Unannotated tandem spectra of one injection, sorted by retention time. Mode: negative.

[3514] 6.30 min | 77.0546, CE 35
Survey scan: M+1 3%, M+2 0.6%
strong (>30%): 59.0135 77.0543
weak (<5%): 50.7145

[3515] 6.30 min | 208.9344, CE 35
strong (>30%): 59.0135 77.0543 92.9955 121.0441 142.9921
medium (5-30%): 91.8786

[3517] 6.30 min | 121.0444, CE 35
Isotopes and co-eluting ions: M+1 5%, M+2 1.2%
strong (>30%): 77.0543 78.0577
medium (5-30%): 103.0307
weak (<5%): 94.0295

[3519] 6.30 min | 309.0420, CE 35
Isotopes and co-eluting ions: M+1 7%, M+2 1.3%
strong (>30%): 143.0259 309.0412
medium (5-30%): 240.0477 307.0288
weak (<5%): 77.0543 123.0029 141.0134 283.0619

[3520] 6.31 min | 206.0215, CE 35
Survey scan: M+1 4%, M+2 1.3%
strong (>30%): 77.0543 121.0441
medium (5-30%): 61.9881 102.0274

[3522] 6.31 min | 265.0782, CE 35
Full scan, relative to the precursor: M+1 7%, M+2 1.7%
strong (>30%): 77.0542 121.0439
weak (<5%): 102.0272

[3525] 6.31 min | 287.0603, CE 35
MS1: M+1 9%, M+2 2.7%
strong (>30%): 121.0440
medium (5-30%): 77.0543
weak (<5%): 102.0272 143.0259

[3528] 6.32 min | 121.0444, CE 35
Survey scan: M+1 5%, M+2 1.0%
strong (>30%): 77.0544 79.0586
medium (5-30%): 78.0577 104.0316
weak (<5%): 95.0135

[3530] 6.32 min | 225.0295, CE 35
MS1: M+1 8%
strong (>30%): 143.0259
weak (<5%): 77.0543

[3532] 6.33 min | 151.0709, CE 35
strong (>30%): 88.0666 106.0772 151.0703
medium (5-30%): 86.0511

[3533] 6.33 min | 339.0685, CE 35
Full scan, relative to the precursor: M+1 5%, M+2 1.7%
strong (>30%): 143.0258 173.0519 339.0673
medium (5-30%): 146.0696
weak (<5%): 106.0772 270.0745 337.0550

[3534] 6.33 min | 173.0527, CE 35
strong (>30%): 146.0697 154.9469 173.0520
medium (5-30%): 104.0616 106.0772
weak (<5%): 76.9697 111.0811 144.0539

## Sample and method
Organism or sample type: Homo sapiens
Instrument: Thermo Orbitrap Fusion Lumos Tribrid
Method: HILIC negative mode
Clinical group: leukemia
Material: pre-infusion CD19 CAR-T cells
Run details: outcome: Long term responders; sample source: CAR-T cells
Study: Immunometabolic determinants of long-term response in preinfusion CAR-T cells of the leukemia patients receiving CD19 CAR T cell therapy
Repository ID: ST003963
